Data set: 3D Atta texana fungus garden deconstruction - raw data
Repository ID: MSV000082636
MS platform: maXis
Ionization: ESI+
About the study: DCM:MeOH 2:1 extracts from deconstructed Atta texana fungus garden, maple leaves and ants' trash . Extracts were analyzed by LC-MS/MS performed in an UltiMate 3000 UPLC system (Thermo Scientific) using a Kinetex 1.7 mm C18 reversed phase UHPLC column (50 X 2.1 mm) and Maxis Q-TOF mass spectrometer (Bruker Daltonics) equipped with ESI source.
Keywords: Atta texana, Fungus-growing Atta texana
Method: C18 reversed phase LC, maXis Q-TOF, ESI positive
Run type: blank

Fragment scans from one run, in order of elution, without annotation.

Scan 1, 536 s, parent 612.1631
223.061,100%  224.063,16%  225.040,66%  226.041,20%  227.039,9%  281.052,14%  285.009,35%  286.006,9%  297.080,14%  299.059,83%  300.058,22%  301.059,20%  302.052,8%  303.023,7%  304.022,5%  310.314,7%  355.070,52%  356.069,25%  357.066,15%  360.035,7%  373.081,17%  609.339,15%

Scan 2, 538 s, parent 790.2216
109.100,4%  167.052,8%  184.071,100%  185.077,7%  195.002,9%  197.013,4%  198.970,14%  239.085,6%  240.098,4%  261.226,5%  297.080,6%  299.064,5%  313.271,7%  335.258,5%  359.028,8%  573.481,29%  574.491,12%  575.494,8%  604.531,6%  615.485,5%  618.503,6%  788.614,5%

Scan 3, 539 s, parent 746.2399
167.055,69%  168.057,27%  184.069,33%  195.002,84%  221.082,33%  225.039,25%  239.093,76%  239.236,24%  261.224,30%  299.060,44%  313.272,40%  359.029,48%  361.027,25%  373.076,23%  405.345,45%  418.995,56%  475.006,46%  477.012,22%  573.486,100%  574.492,48%  575.512,29%  603.535,32%

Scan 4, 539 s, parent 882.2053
167.055,12%  168.055,5%  239.089,5%  418.997,5%  531.237,16%  549.249,11%  559.237,11%  575.505,5%  590.250,5%  591.261,100%  594.939,14%  595.940,6%  596.940,7%  607.256,6%  608.260,18%  608.987,6%  609.271,54%  609.994,5%  683.014,9%  684.017,6%  685.001,5%  869.552,9%

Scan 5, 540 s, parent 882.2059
149.043,4%  167.053,20%  239.093,13%  299.059,6%  503.246,4%  515.246,4%  531.240,13%  549.249,10%  559.234,8%  591.259,100%  594.937,10%  595.934,7%  596.933,5%  607.255,9%  608.260,12%  608.987,5%  609.269,32%  610.988,5%  612.955,4%  683.008,4%  685.003,4%  869.563,4%

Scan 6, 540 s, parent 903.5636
503.241,21%  521.270,6%  522.260,6%  537.244,17%  538.251,41%  539.261,13%  565.247,26%  566.246,14%  581.280,13%  582.281,8%  591.261,6%  593.231,11%  606.255,7%  607.250,14%  623.277,9%  624.262,10%  625.266,100%  626.271,33%  627.280,8%  885.556,14%  886.559,13%  903.570,53%

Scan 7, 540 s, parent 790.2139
107.083,6%  137.130,6%  147.065,6%  167.052,15%  168.059,9%  169.051,7%  184.071,100%  195.002,15%  198.970,6%  225.045,6%  237.081,6%  239.091,10%  299.057,16%  314.271,6%  355.065,9%  359.024,7%  400.989,6%  418.985,11%  419.993,7%  573.487,28%  574.487,14%  575.503,15%

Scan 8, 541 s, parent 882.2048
167.053,8%  239.091,10%  299.063,3%  531.237,18%  548.239,5%  549.248,11%  559.231,11%  590.252,3%  591.260,100%  594.935,8%  595.937,7%  607.262,7%  608.262,14%  608.987,3%  609.271,37%  668.951,3%  683.013,4%  684.004,3%  869.552,7%

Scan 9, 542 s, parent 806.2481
149.043,17%  167.053,55%  168.061,15%  223.061,31%  225.043,17%  239.094,36%  285.008,30%  299.064,47%  300.058,18%  303.023,16%  355.071,100%  356.073,31%  357.065,14%  359.026,38%  360.030,17%  361.030,15%  371.103,28%  372.102,19%  429.089,33%  594.936,30%  596.936,18%  608.985,15%

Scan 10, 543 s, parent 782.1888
167.053,3%  223.061,6%  224.063,3%  225.055,3%  285.009,4%  287.005,3%  299.061,8%  300.061,5%  301.059,8%  355.069,11%  356.069,10%  357.067,16%  358.067,7%  359.028,5%  359.064,3%  360.028,4%  361.025,7%  371.100,3%  372.100,3%  373.097,4%  431.085,4%  782.188,100%

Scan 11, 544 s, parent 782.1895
167.054,6%  184.073,8%  223.063,10%  224.062,5%  225.058,6%  285.010,8%  287.006,5%  299.061,14%  300.061,9%  301.059,12%  355.069,17%  356.069,16%  357.067,26%  358.068,11%  359.029,9%  359.064,5%  360.027,7%  361.023,12%  362.026,5%  373.098,7%  431.087,6%  782.189,100%

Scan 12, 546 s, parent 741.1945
149.042,15%  167.054,52%  189.160,11%  191.177,15%  217.157,17%  217.192,15%  225.041,29%  239.093,42%  281.050,11%  285.007,13%  299.060,100%  300.061,22%  301.058,16%  344.975,19%  355.070,16%  359.028,49%  360.026,15%  361.026,11%  405.350,67%  406.353,20%  415.035,22%  423.360,37%
